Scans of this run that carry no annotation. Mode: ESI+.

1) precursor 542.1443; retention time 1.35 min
(161.071 26.7%)|(167.082 4.8%)|(178.032 28.2%)|(201.066 5.9%)|(203.064 7.8%)|(213.066 14.9%)|(219.059 29.8%)|(227.103 31.2%)|(245.113 16.4%)|(247.054 100.0%)|(248.057 9.8%)|(259.075 4.6%)|(273.087 36.8%)|(291.098 4.6%)|(326.114 15.0%)|(344.125 4.5%)|(356.125 13.2%)|(374.136 7.4%)|(390.112 30.7%)|(391.116 4.8%)|(408.123 14.6%)

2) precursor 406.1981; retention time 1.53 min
(141.102 8.3%)|(182.045 6.7%)|(197.165 14.2%)|(225.160 100.0%)|(226.165 6.7%)|(259.144 4.5%)|(273.062 24.7%)|(323.197 4.2%)|(346.176 5.6%)|(389.110 7.6%)|(406.198 17.3%)

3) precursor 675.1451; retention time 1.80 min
(216.991 16.4%)|(243.007 20.5%)|(244.986 16.7%)|(253.027 30.4%)|(271.038 57.5%)|(289.048 14.4%)|(297.017 47.2%)|(299.033 15.1%)|(301.012 14.3%)|(311.033 19.4%)|(315.028 100.0%)|(337.048 15.2%)|(353.043 19.7%)|(355.060 20.1%)|(370.047 15.8%)|(379.023 22.4%)|(381.038 29.4%)|(388.057 14.7%)|(397.034 42.6%)|(398.064 17.5%)|(518.132 32.9%)|(519.134 20.2%)

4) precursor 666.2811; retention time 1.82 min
(100.076 10.2%)|(215.103 100.0%)|(233.114 49.5%)|(277.077 9.8%)|(325.104 34.6%)|(335.088 24.1%)|(371.109 8.7%)|(451.183 26.0%)|(469.195 27.1%)|(487.206 15.9%)|(506.138 11.1%)|(531.172 20.7%)|(549.184 52.0%)|(550.187 12.1%)|(567.195 83.7%)|(568.198 17.9%)|(585.205 62.1%)|(586.209 11.9%)|(603.216 45.3%)|(604.219 9.0%)|(620.141 18.4%)|(621.227 21.4%)

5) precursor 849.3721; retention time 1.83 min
(215.103 35.4%)|(229.155 100.0%)|(230.159 4.9%)|(233.114 19.5%)|(325.104 8.4%)|(335.088 7.7%)|(371.109 4.4%)|(451.183 9.3%)|(469.194 12.4%)|(487.205 6.3%)|(531.173 8.2%)|(549.184 20.2%)|(567.194 40.9%)|(568.198 5.9%)|(585.205 32.1%)|(586.208 4.9%)|(603.216 26.7%)|(621.226 15.3%)

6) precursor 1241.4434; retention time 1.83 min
(215.103 80.2%)|(233.114 46.9%)|(325.104 20.0%)|(335.088 14.2%)|(343.115 7.0%)|(353.099 6.5%)|(371.109 7.6%)|(451.183 14.7%)|(469.194 24.8%)|(487.205 16.2%)|(531.173 16.1%)|(549.184 48.7%)|(557.210 9.0%)|(567.194 100.0%)|(568.197 11.9%)|(575.221 11.8%)|(585.205 93.8%)|(586.208 11.4%)|(603.216 82.8%)|(604.219 10.2%)|(621.226 63.1%)|(622.229 7.8%)

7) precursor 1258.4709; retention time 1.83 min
(215.103 44.7%)|(233.114 34.6%)|(325.104 8.0%)|(335.087 7.1%)|(371.109 7.5%)|(389.121 5.8%)|(451.183 7.6%)|(469.194 19.5%)|(487.205 12.5%)|(531.174 8.2%)|(549.183 26.8%)|(557.209 7.1%)|(567.194 81.6%)|(568.198 12.8%)|(575.221 9.3%)|(585.205 95.9%)|(586.207 14.0%)|(603.216 100.0%)|(604.218 13.5%)|(621.226 93.8%)|(622.230 14.9%)

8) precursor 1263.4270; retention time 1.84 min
(255.096 4.4%)|(411.102 88.2%)|(412.105 5.2%)|(643.208 100.0%)|(644.211 12.1%)

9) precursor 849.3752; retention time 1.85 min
(215.103 39.1%)|(229.155 100.0%)|(230.158 5.6%)|(233.114 20.9%)|(325.104 6.8%)|(335.088 5.9%)|(371.109 5.7%)|(451.183 6.4%)|(469.195 11.1%)|(487.205 6.9%)|(531.171 7.3%)|(549.184 19.8%)|(550.185 4.2%)|(567.194 42.9%)|(568.198 7.7%)|(585.205 30.7%)|(586.206 6.4%)|(603.216 21.9%)|(621.227 11.8%)

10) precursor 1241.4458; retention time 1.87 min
(215.103 64.1%)|(233.114 51.4%)|(325.104 23.7%)|(335.088 15.3%)|(371.109 13.1%)|(371.193 8.9%)|(388.126 8.2%)|(389.120 8.7%)|(451.183 11.4%)|(469.194 26.0%)|(487.204 15.9%)|(531.172 11.9%)|(549.183 39.1%)|(557.210 8.3%)|(567.194 89.7%)|(568.198 16.8%)|(575.221 6.9%)|(585.205 100.0%)|(586.209 7.7%)|(603.216 78.0%)|(604.217 6.6%)|(621.227 57.8%)

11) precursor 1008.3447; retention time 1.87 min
(254.068 11.6%)|(388.126 100.0%)|(389.129 11.3%)

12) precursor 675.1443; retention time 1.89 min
(216.991 21.7%)|(243.007 13.1%)|(244.986 13.8%)|(253.027 31.0%)|(262.997 18.6%)|(271.038 52.9%)|(297.017 44.1%)|(301.013 28.7%)|(311.034 19.6%)|(313.048 13.6%)|(315.028 100.0%)|(337.049 13.5%)|(353.044 25.7%)|(355.059 14.9%)|(370.047 18.6%)|(371.053 19.4%)|(379.023 21.2%)|(381.039 37.5%)|(397.034 34.9%)|(398.065 16.1%)|(518.131 41.4%)|(519.134 27.4%)

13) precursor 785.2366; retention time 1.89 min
(100.076 6.3%)|(198.076 6.5%)|(215.103 6.7%)|(216.087 22.2%)|(325.104 6.4%)|(335.088 4.5%)|(335.124 8.3%)|(372.093 8.2%)|(467.130 13.6%)|(509.141 100.0%)|(510.144 16.0%)|(741.247 9.2%)

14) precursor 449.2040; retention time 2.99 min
(243.088 15.7%)|(244.096 60.6%)|(245.100 4.5%)|(362.136 7.5%)|(377.146 5.4%)|(378.154 87.9%)|(379.162 100.0%)|(380.165 12.5%)

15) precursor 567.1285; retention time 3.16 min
(244.043 74.8%)|(245.046 6.0%)|(355.075 11.9%)|(367.075 100.0%)|(368.078 14.8%)|(397.086 5.6%)|(433.107 5.9%)

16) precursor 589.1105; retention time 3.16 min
(455.089 100.0%)|(456.093 14.9%)|(589.111 24.2%)

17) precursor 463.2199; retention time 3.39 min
(243.088 17.1%)|(244.096 55.8%)|(245.100 4.6%)|(362.136 9.4%)|(378.154 42.4%)|(379.162 100.0%)|(380.165 14.0%)

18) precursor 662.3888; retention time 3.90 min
(229.155 9.4%)|(234.124 44.3%)|(249.171 36.2%)|(277.166 100.0%)|(278.170 9.6%)|(342.239 5.1%)|(362.256 6.6%)|(390.251 32.6%)|(391.254 5.9%)

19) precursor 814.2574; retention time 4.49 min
(215.103 8.2%)|(252.019 7.6%)|(253.027 17.3%)|(270.030 9.8%)|(271.038 10.4%)|(286.025 8.8%)|(288.040 12.0%)|(304.036 18.3%)|(308.046 29.0%)|(311.070 15.1%)|(314.020 16.0%)|(354.052 22.9%)|(355.059 25.6%)|(370.046 100.0%)|(371.050 9.6%)|(388.057 60.6%)|(411.073 10.2%)|(411.159 17.6%)|(442.031 19.2%)|(460.042 21.5%)|(658.252 37.3%)|(659.255 7.9%)

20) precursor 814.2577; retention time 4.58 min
(215.103 9.7%)|(253.027 9.2%)|(271.038 8.4%)|(286.025 12.5%)|(304.036 17.0%)|(308.046 35.3%)|(311.069 18.7%)|(314.020 13.1%)|(336.041 8.7%)|(354.051 23.3%)|(355.059 29.6%)|(355.224 11.0%)|(370.046 100.0%)|(371.050 13.7%)|(388.057 69.2%)|(411.073 8.8%)|(411.158 17.8%)|(418.031 10.8%)|(442.032 24.0%)|(460.043 26.4%)|(658.251 41.3%)|(659.254 8.7%)

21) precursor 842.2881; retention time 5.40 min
(252.019 8.8%)|(253.028 14.1%)|(270.030 11.3%)|(271.038 10.3%)|(286.025 7.6%)|(288.041 13.4%)|(304.036 17.0%)|(308.046 29.1%)|(311.069 15.1%)|(314.020 9.8%)|(354.052 24.8%)|(355.059 23.4%)|(370.046 100.0%)|(371.050 10.8%)|(388.057 56.4%)|(398.041 10.3%)|(411.073 12.7%)|(439.189 15.3%)|(442.031 16.6%)|(460.041 23.8%)|(686.283 30.8%)|(687.287 9.1%)

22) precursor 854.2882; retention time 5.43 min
(252.020 8.7%)|(253.027 15.7%)|(270.030 10.7%)|(271.037 9.4%)|(288.041 11.0%)|(304.036 16.4%)|(308.046 32.7%)|(311.070 12.9%)|(314.020 10.0%)|(354.052 17.4%)|(355.059 23.5%)|(370.046 100.0%)|(380.030 9.1%)|(388.057 53.6%)|(395.255 8.2%)|(411.073 7.8%)|(442.031 11.9%)|(451.190 18.2%)|(460.041 32.0%)|(467.184 24.9%)|(698.284 31.3%)|(699.285 8.9%)

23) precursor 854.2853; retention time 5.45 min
(252.019 8.4%)|(253.027 14.4%)|(271.037 10.0%)|(286.025 8.5%)|(288.040 13.8%)|(304.036 20.7%)|(308.046 36.8%)|(311.069 17.0%)|(314.020 16.9%)|(354.051 21.0%)|(355.060 33.1%)|(370.046 100.0%)|(371.049 13.6%)|(388.057 70.6%)|(395.255 11.5%)|(398.041 11.9%)|(411.073 13.1%)|(442.028 12.9%)|(451.189 9.8%)|(460.042 26.6%)|(467.184 28.3%)|(698.281 36.9%)

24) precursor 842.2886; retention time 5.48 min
(215.103 7.1%)|(252.020 7.0%)|(253.027 12.6%)|(270.031 9.1%)|(271.038 9.0%)|(288.041 9.9%)|(304.036 18.6%)|(308.046 23.2%)|(311.069 12.3%)|(314.020 9.6%)|(315.029 8.0%)|(354.052 20.7%)|(355.059 21.1%)|(370.046 100.0%)|(371.050 9.1%)|(388.057 57.1%)|(398.041 7.5%)|(411.073 11.6%)|(439.190 11.2%)|(442.031 19.9%)|(460.042 21.7%)|(686.284 30.7%)

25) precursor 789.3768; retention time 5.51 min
(100.076 21.7%)|(180.065 4.6%)|(186.185 5.5%)|(197.092 15.3%)|(198.076 17.0%)|(215.103 93.4%)|(216.106 5.0%)|(252.232 19.3%)|(267.243 4.9%)|(365.244 63.0%)|(366.248 8.0%)|(383.255 100.0%)|(384.258 10.9%)

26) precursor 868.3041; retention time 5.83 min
(252.020 8.9%)|(253.027 16.5%)|(270.030 9.4%)|(271.038 9.2%)|(288.041 12.1%)|(304.036 19.3%)|(308.046 28.8%)|(311.069 16.7%)|(314.020 12.6%)|(354.051 22.7%)|(355.059 24.3%)|(370.046 100.0%)|(371.049 10.1%)|(388.057 63.5%)|(398.041 11.4%)|(409.270 9.2%)|(411.073 13.1%)|(442.031 15.6%)|(460.042 25.3%)|(465.205 14.1%)|(481.200 24.7%)|(712.298 25.9%)

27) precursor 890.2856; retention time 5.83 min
(265.080 18.8%)|(293.020 11.5%)|(335.267 10.0%)|(337.010 32.8%)|(359.030 8.4%)|(377.041 20.5%)|(392.028 19.1%)|(395.052 18.7%)|(410.039 14.8%)|(415.258 41.8%)|(431.252 58.9%)|(432.256 13.9%)|(433.268 100.0%)|(434.271 12.4%)|(436.018 9.5%)|(485.171 10.5%)|(486.177 8.2%)|(487.187 60.8%)|(503.182 8.3%)|(776.289 9.7%)|(829.290 9.8%)|(890.287 87.5%)

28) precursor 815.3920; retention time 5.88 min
(100.076 11.8%)|(197.092 9.0%)|(198.076 4.8%)|(215.103 68.8%)|(278.248 8.7%)|(293.259 4.4%)|(391.260 42.9%)|(409.270 100.0%)|(410.274 16.0%)

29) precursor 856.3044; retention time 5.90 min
(253.027 14.7%)|(270.030 9.3%)|(271.039 11.6%)|(286.026 8.0%)|(288.041 9.7%)|(304.036 19.6%)|(308.046 27.4%)|(311.070 15.2%)|(314.020 14.2%)|(315.028 7.7%)|(354.052 19.2%)|(355.059 23.6%)|(370.046 100.0%)|(388.057 57.8%)|(398.041 12.2%)|(411.073 14.4%)|(418.031 7.6%)|(442.032 18.8%)|(453.205 12.4%)|(460.042 24.5%)|(700.300 32.5%)|(701.304 8.6%)

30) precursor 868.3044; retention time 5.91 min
(252.019 8.9%)|(253.027 17.7%)|(271.038 9.8%)|(288.041 12.0%)|(304.036 19.2%)|(308.046 32.5%)|(311.070 17.0%)|(314.020 11.3%)|(315.028 9.3%)|(354.052 22.0%)|(355.059 27.2%)|(370.046 100.0%)|(371.049 10.9%)|(388.057 64.0%)|(398.041 10.3%)|(409.270 9.1%)|(411.073 14.7%)|(442.031 16.4%)|(460.042 25.9%)|(465.205 15.9%)|(481.200 25.7%)|(712.299 25.3%)

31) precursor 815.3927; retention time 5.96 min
(100.076 15.1%)|(180.066 4.1%)|(197.092 8.5%)|(215.103 68.2%)|(278.248 10.4%)|(391.260 38.3%)|(392.265 5.1%)|(409.270 100.0%)|(410.274 14.6%)

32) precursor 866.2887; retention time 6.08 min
(193.159 19.7%)|(253.028 13.4%)|(270.030 9.0%)|(271.038 9.8%)|(288.041 11.1%)|(304.035 18.0%)|(308.046 33.1%)|(311.069 19.0%)|(314.020 12.5%)|(354.052 21.3%)|(355.059 27.5%)|(370.046 100.0%)|(371.050 10.0%)|(388.057 58.4%)|(398.042 9.7%)|(407.255 24.7%)|(411.073 13.4%)|(442.031 13.4%)|(460.042 21.2%)|(463.190 12.7%)|(710.283 29.3%)|(866.289 9.6%)

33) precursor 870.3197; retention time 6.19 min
(215.103 9.7%)|(252.020 8.5%)|(253.027 15.7%)|(288.040 7.5%)|(304.036 19.0%)|(308.046 28.6%)|(311.069 14.8%)|(314.020 16.2%)|(315.027 7.2%)|(354.052 23.5%)|(355.060 24.0%)|(370.046 100.0%)|(371.050 8.1%)|(380.031 8.7%)|(388.057 67.1%)|(398.041 10.6%)|(411.073 14.8%)|(442.030 14.5%)|(460.041 24.8%)|(467.222 10.2%)|(714.314 29.1%)|(715.320 8.8%)

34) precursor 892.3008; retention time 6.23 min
(265.080 17.2%)|(293.020 7.2%)|(319.273 7.3%)|(337.010 19.5%)|(337.283 6.8%)|(376.033 8.1%)|(377.041 22.0%)|(392.028 13.0%)|(395.052 9.0%)|(410.039 8.5%)|(417.273 37.9%)|(421.031 9.5%)|(433.268 50.0%)|(434.272 8.3%)|(435.284 74.3%)|(436.287 11.6%)|(461.264 10.8%)|(471.192 7.2%)|(489.203 40.6%)|(490.206 9.1%)|(831.308 7.2%)|(892.302 100.0%)

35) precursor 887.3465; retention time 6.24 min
(215.103 8.1%)|(253.028 13.8%)|(270.030 8.9%)|(288.041 11.0%)|(304.036 16.9%)|(308.046 38.4%)|(311.070 16.2%)|(314.020 13.2%)|(354.051 30.3%)|(355.059 33.5%)|(370.046 100.0%)|(371.050 13.9%)|(388.057 64.5%)|(398.041 10.5%)|(411.073 12.6%)|(411.286 8.9%)|(442.031 20.5%)|(460.042 54.3%)|(467.221 13.5%)|(714.314 30.9%)|(715.317 8.4%)|(870.321 14.1%)

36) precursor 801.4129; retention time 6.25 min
(100.076 23.0%)|(168.066 4.7%)|(180.065 4.1%)|(181.097 7.5%)|(182.081 23.6%)|(197.092 12.0%)|(198.076 8.4%)|(199.108 33.2%)|(215.103 68.3%)|(280.264 22.6%)|(295.275 4.5%)|(377.280 5.4%)|(393.275 36.4%)|(394.279 5.6%)|(395.291 100.0%)|(396.294 12.5%)|(411.286 60.6%)|(412.289 6.4%)

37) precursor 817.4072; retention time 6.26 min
(100.076 23.4%)|(168.066 4.2%)|(180.066 5.5%)|(197.092 19.5%)|(198.076 12.0%)|(215.103 100.0%)|(216.107 4.4%)|(280.264 20.4%)|(295.275 5.8%)|(393.275 61.7%)|(394.279 8.6%)|(411.286 98.3%)|(412.289 13.4%)

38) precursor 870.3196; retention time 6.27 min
(215.103 8.0%)|(253.027 15.5%)|(270.030 8.8%)|(271.038 9.7%)|(288.041 13.4%)|(304.035 20.2%)|(308.046 31.6%)|(311.069 15.7%)|(314.020 12.8%)|(315.028 7.9%)|(354.051 23.8%)|(355.059 27.3%)|(370.046 100.0%)|(371.049 10.3%)|(388.057 63.8%)|(398.041 9.9%)|(411.073 10.1%)|(418.031 8.4%)|(442.031 16.9%)|(460.042 28.9%)|(467.221 12.4%)|(714.314 29.2%)

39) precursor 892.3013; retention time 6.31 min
(265.080 15.2%)|(293.021 7.1%)|(337.010 24.6%)|(337.283 7.3%)|(363.263 7.4%)|(375.026 9.0%)|(376.033 9.6%)|(377.042 22.6%)|(392.028 11.2%)|(395.052 14.7%)|(410.039 10.2%)|(417.273 36.0%)|(433.268 61.9%)|(434.272 7.6%)|(435.284 100.0%)|(436.287 14.5%)|(461.262 13.6%)|(487.186 11.9%)|(488.194 9.4%)|(489.203 44.1%)|(490.206 7.3%)|(892.302 92.4%)

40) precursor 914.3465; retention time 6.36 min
(253.027 16.5%)|(270.030 10.2%)|(271.038 11.1%)|(284.046 10.2%)|(304.036 22.2%)|(308.046 27.1%)|(311.069 17.5%)|(313.049 18.8%)|(314.020 9.3%)|(328.035 8.9%)|(354.052 29.5%)|(355.059 27.4%)|(370.046 100.0%)|(371.049 12.4%)|(388.057 67.2%)|(411.073 16.2%)|(437.302 18.0%)|(442.031 16.2%)|(460.042 28.3%)|(526.235 20.5%)|(527.241 15.5%)|(758.341 11.6%)

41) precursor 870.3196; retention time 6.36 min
(215.103 7.8%)|(252.019 7.2%)|(253.027 15.4%)|(270.030 9.6%)|(271.038 8.5%)|(288.041 10.3%)|(304.036 17.9%)|(308.046 31.5%)|(311.070 15.7%)|(314.020 10.9%)|(354.052 20.9%)|(355.059 24.0%)|(370.046 100.0%)|(371.050 10.1%)|(388.057 63.8%)|(398.041 11.2%)|(411.073 12.4%)|(418.030 7.9%)|(442.031 15.9%)|(460.042 26.7%)|(467.221 12.1%)|(714.315 31.7%)

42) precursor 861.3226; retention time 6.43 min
(100.076 10.7%)|(215.103 30.8%)|(327.046 11.5%)|(345.057 28.0%)|(361.052 91.4%)|(363.067 24.3%)|(387.031 19.9%)|(393.275 10.0%)|(405.041 32.3%)|(407.057 16.7%)|(419.291 17.6%)|(437.302 57.9%)|(455.312 19.5%)|(473.214 15.6%)|(491.224 19.5%)|(753.320 33.7%)|(771.331 38.7%)|(772.334 12.2%)|(779.299 10.7%)|(797.310 12.4%)|(815.320 100.0%)|(816.323 34.0%)

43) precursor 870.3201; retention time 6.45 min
(252.020 9.4%)|(253.027 11.1%)|(270.030 9.5%)|(271.038 7.7%)|(288.041 11.2%)|(304.035 18.5%)|(308.045 25.7%)|(311.069 16.8%)|(314.020 12.3%)|(315.028 8.0%)|(354.051 17.6%)|(355.059 25.3%)|(370.047 100.0%)|(371.049 11.8%)|(388.057 47.2%)|(411.073 13.0%)|(442.031 10.3%)|(460.042 21.3%)|(467.220 11.9%)|(714.316 27.5%)|(715.318 8.8%)|(870.316 8.4%)

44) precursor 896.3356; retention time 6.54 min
(227.048 8.0%)|(253.027 17.7%)|(270.031 8.5%)|(271.038 10.1%)|(288.041 12.0%)|(304.035 18.6%)|(308.046 33.8%)|(311.069 16.4%)|(314.021 11.5%)|(354.051 20.7%)|(355.060 22.6%)|(370.046 100.0%)|(371.050 12.6%)|(388.057 62.8%)|(398.042 12.3%)|(411.073 16.2%)|(418.031 9.2%)|(442.031 18.1%)|(460.042 25.7%)|(493.236 9.2%)|(509.232 20.4%)|(740.330 26.0%)

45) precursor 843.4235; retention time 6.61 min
(100.076 33.5%)|(180.066 5.1%)|(197.092 16.7%)|(198.076 10.9%)|(215.103 100.0%)|(306.279 17.2%)|(321.291 5.2%)|(335.088 4.5%)|(419.291 53.1%)|(420.296 10.4%)|(437.302 97.6%)|(438.306 12.7%)

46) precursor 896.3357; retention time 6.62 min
(253.028 14.1%)|(270.030 9.5%)|(271.038 9.9%)|(288.041 11.7%)|(304.036 22.1%)|(308.046 26.4%)|(311.070 17.8%)|(314.020 10.5%)|(315.027 7.3%)|(354.052 22.9%)|(355.059 24.1%)|(370.046 100.0%)|(371.049 10.1%)|(388.057 57.2%)|(398.041 10.3%)|(411.073 14.3%)|(442.031 14.4%)|(460.042 26.1%)|(493.237 11.3%)|(509.231 25.0%)|(740.331 25.1%)|(741.331 7.8%)

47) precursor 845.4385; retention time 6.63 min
(100.076 36.2%)|(117.102 4.2%)|(168.066 4.6%)|(180.066 7.6%)|(197.092 20.2%)|(198.076 11.5%)|(215.103 100.0%)|(216.106 6.7%)|(242.248 4.2%)|(308.295 17.1%)|(323.306 4.6%)|(341.317 4.0%)|(419.290 4.8%)|(421.307 56.6%)|(422.310 10.9%)|(437.300 4.2%)|(438.304 6.7%)|(439.318 81.0%)|(440.320 15.8%)

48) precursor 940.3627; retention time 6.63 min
(215.103 10.9%)|(253.028 14.0%)|(271.038 10.1%)|(284.046 14.6%)|(288.041 13.8%)|(304.036 23.9%)|(308.046 33.4%)|(311.070 14.4%)|(313.049 20.1%)|(314.020 13.4%)|(315.028 10.4%)|(354.052 28.3%)|(355.060 26.4%)|(370.046 100.0%)|(371.050 11.5%)|(388.057 62.1%)|(411.073 18.8%)|(442.031 16.8%)|(460.042 28.7%)|(463.318 14.2%)|(552.250 20.9%)|(553.257 16.5%)

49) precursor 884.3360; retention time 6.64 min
(215.103 8.5%)|(252.020 8.2%)|(253.027 16.0%)|(270.030 9.6%)|(271.038 9.4%)|(288.041 10.2%)|(304.036 16.6%)|(308.046 32.9%)|(311.070 16.8%)|(314.020 12.5%)|(354.052 22.1%)|(355.059 27.3%)|(370.046 100.0%)|(371.050 8.6%)|(388.057 63.4%)|(398.041 9.9%)|(411.073 16.0%)|(442.031 17.2%)|(460.042 26.9%)|(481.237 12.2%)|(728.330 29.9%)|(729.333 8.3%)

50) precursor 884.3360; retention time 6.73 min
(215.103 7.4%)|(252.019 7.6%)|(253.027 14.4%)|(270.030 9.0%)|(271.038 7.9%)|(288.040 11.1%)|(304.036 20.7%)|(308.046 28.4%)|(311.069 17.5%)|(314.020 13.9%)|(354.052 21.6%)|(355.059 23.8%)|(370.046 100.0%)|(371.050 8.9%)|(388.057 59.0%)|(398.042 10.2%)|(411.073 15.7%)|(442.031 14.8%)|(460.042 23.3%)|(481.236 11.3%)|(728.330 32.1%)|(729.333 7.5%)

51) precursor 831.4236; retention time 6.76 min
(100.076 25.0%)|(197.092 19.8%)|(198.077 11.1%)|(215.103 100.0%)|(216.107 6.0%)|(294.279 14.8%)|(309.290 5.4%)|(325.103 4.9%)|(335.088 5.3%)|(407.291 59.1%)|(408.294 10.6%)|(425.302 92.1%)|(426.304 15.4%)

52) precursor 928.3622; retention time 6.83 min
(253.027 11.0%)|(271.038 11.9%)|(284.046 9.1%)|(288.041 8.9%)|(304.036 21.6%)|(308.046 30.2%)|(311.069 13.2%)|(313.048 17.4%)|(314.020 12.5%)|(315.028 9.1%)|(328.036 10.8%)|(354.052 28.4%)|(355.059 26.0%)|(370.046 100.0%)|(388.057 62.8%)|(411.073 13.7%)|(442.031 16.1%)|(451.317 18.5%)|(460.041 25.2%)|(540.250 17.7%)|(541.257 13.4%)|(772.356 12.3%)

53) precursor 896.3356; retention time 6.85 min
(252.019 9.6%)|(253.028 19.8%)|(270.030 8.8%)|(271.038 7.7%)|(288.041 11.8%)|(304.036 20.2%)|(308.045 39.3%)|(311.069 23.1%)|(314.020 15.3%)|(354.052 24.6%)|(355.059 29.7%)|(370.047 100.0%)|(388.057 66.7%)|(398.041 11.4%)|(411.073 17.3%)|(418.031 7.9%)|(437.301 9.6%)|(442.032 16.0%)|(460.042 31.2%)|(509.232 8.0%)|(740.330 31.3%)|(741.333 9.2%)

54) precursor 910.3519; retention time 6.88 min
(123.081 7.2%)|(215.103 8.4%)|(253.027 12.2%)|(270.030 7.0%)|(286.025 9.7%)|(288.041 8.0%)|(304.034 17.0%)|(308.046 30.7%)|(311.069 14.6%)|(314.020 16.5%)|(354.051 18.2%)|(355.059 29.2%)|(370.046 100.0%)|(388.057 64.6%)|(398.040 9.6%)|(411.073 17.5%)|(442.030 10.2%)|(460.042 30.5%)|(507.252 11.6%)|(523.247 18.2%)|(754.343 23.4%)|(755.348 11.4%)

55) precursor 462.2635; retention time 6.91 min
(299.258 7.9%)|(401.207 19.6%)|(419.217 100.0%)|(420.221 11.6%)|(462.260 6.8%)

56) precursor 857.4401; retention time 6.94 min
(100.076 32.2%)|(180.066 5.9%)|(197.092 11.2%)|(198.076 11.7%)|(215.103 100.0%)|(216.107 6.1%)|(320.295 14.7%)|(353.316 4.1%)|(433.307 48.8%)|(434.310 5.6%)|(451.317 71.1%)|(452.320 14.2%)

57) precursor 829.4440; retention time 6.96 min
(100.076 13.7%)|(181.097 7.3%)|(182.081 25.1%)|(197.092 9.3%)|(198.076 6.2%)|(199.108 33.9%)|(215.103 55.9%)|(308.295 22.2%)|(405.312 5.4%)|(421.307 30.1%)|(422.310 6.2%)|(423.322 100.0%)|(424.326 15.3%)|(439.317 43.4%)|(440.321 7.2%)

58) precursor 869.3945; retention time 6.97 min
(341.093 30.9%)|(359.103 100.0%)|(360.107 9.3%)|(382.120 11.4%)|(413.078 17.7%)|(429.112 4.4%)|(431.089 17.2%)|(461.299 5.5%)|(462.303 5.4%)|(636.320 7.1%)|(695.381 5.5%)|(713.392 10.1%)

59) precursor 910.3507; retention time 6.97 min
(215.103 14.2%)|(253.027 15.7%)|(271.038 11.3%)|(288.041 9.4%)|(304.035 18.6%)|(308.046 28.1%)|(311.069 17.7%)|(314.020 14.0%)|(354.051 19.7%)|(355.059 21.9%)|(370.046 100.0%)|(371.050 9.9%)|(380.030 8.9%)|(388.057 53.1%)|(398.042 12.4%)|(411.073 16.2%)|(418.031 8.8%)|(442.031 15.0%)|(460.042 27.1%)|(507.253 9.7%)|(523.247 17.6%)|(754.345 26.4%)

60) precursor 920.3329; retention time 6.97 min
(265.080 16.6%)|(293.020 12.0%)|(337.010 24.2%)|(359.031 7.1%)|(375.026 7.2%)|(376.033 10.3%)|(377.041 26.7%)|(392.028 12.6%)|(395.052 11.4%)|(403.021 7.4%)|(410.039 15.0%)|(445.304 39.6%)|(461.299 59.2%)|(462.302 9.5%)|(463.315 99.7%)|(464.318 14.4%)|(489.294 12.3%)|(515.218 10.8%)|(517.234 51.1%)|(518.237 8.9%)|(859.342 8.0%)|(920.334 100.0%)

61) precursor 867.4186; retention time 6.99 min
(215.103 7.0%)|(255.095 38.3%)|(297.106 4.7%)|(429.112 94.1%)|(430.115 10.9%)|(439.317 7.4%)|(461.299 100.0%)|(462.303 12.1%)|(479.310 11.8%)|(593.305 4.9%)|(635.316 93.8%)|(636.319 22.9%)|(867.422 48.5%)

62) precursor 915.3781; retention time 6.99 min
(253.027 12.7%)|(270.030 9.0%)|(288.041 10.1%)|(304.035 13.4%)|(308.046 35.1%)|(310.061 7.6%)|(311.069 17.5%)|(314.020 13.0%)|(354.052 30.3%)|(355.059 30.5%)|(370.046 100.0%)|(371.050 9.8%)|(388.057 53.6%)|(398.041 8.1%)|(411.073 16.3%)|(418.031 7.0%)|(439.317 7.5%)|(442.031 17.8%)|(460.042 48.8%)|(495.252 10.9%)|(742.346 29.9%)|(898.351 14.3%)

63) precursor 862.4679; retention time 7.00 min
(100.076 17.8%)|(197.092 9.4%)|(198.076 7.4%)|(215.103 62.6%)|(308.295 8.8%)|(323.306 4.1%)|(421.307 45.1%)|(422.310 7.9%)|(439.317 100.0%)|(440.321 16.4%)

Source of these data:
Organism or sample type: Chryseobacterium sp. YR459
Instrument: Q Exactive
Medium: R2A
Extract: methanol-water (1:1)
Material: culture supernatant
Strain: Chryseobacterium sp. YR459
Method: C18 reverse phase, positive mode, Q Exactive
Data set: Populus trees 153 microbial isolates
Accession: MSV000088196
